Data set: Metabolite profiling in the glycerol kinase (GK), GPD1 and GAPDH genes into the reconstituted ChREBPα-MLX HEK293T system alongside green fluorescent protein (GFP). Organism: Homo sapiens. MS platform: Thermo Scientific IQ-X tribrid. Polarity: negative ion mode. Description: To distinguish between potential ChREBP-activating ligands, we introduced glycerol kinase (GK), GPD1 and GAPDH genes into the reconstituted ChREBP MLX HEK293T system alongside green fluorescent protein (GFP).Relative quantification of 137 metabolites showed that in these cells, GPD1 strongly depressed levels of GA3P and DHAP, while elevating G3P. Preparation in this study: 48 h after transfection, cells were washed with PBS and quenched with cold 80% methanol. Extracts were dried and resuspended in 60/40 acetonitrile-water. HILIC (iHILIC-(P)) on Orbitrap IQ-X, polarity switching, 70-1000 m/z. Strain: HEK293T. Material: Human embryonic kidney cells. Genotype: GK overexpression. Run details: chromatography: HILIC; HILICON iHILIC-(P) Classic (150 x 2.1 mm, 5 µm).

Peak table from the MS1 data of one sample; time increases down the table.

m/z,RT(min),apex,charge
145.062,6.32,1.7e5,-
279.053,6.32,1.7e5,-
239.004,6.32,1.2e5,-
228.099,6.32,1.1e5,-
132.030,6.32,9.5e4,-
232.094,6.32,7.1e4,-
291.066,6.32,4.5e4,-
87.973,6.32,4.2e4,-
278.056,6.32,4.1e4,-
114.020,6.32,3.9e4,-
307.114,6.32,3.9e4,-
165.837,6.32,3.7e4,-
238.007,6.32,3.5e4,-
302.135,6.32,3.5e4,-
144.970,6.32,2.7e4,-
161.026,6.32,2.4e4,-
128.892,6.32,2.3e4,-
316.981,6.32,2.2e4,-
131.071,6.32,1.4e4,-
242.114,6.35,2.4e4,-
376.082,6.37,4.6e4,-
455.097,6.37,2.6e4,-
784.149,6.40,1.5e5,1
70.946,6.40,5.1e4,-
283.068,6.40,4.5e4,-
201.088,6.40,4.0e4,-
162.041,6.40,2.4e4,-
141.049,6.40,1.8e4,-
258.109,6.40,1.2e4,-
140.976,6.42,5.6e4,-
198.954,6.42,3.1e4,-
242.080,6.42,2.1e4,-
106.923,6.42,1.2e4,-
342.119,6.45,1.7e5,-
175.072,6.45,8.4e4,-
142.973,6.45,5.9e4,-
220.082,6.45,4.6e4,-
131.035,6.47,1.9e5,-
277.032,6.47,1.8e5,-
253.999,6.47,1.7e5,-
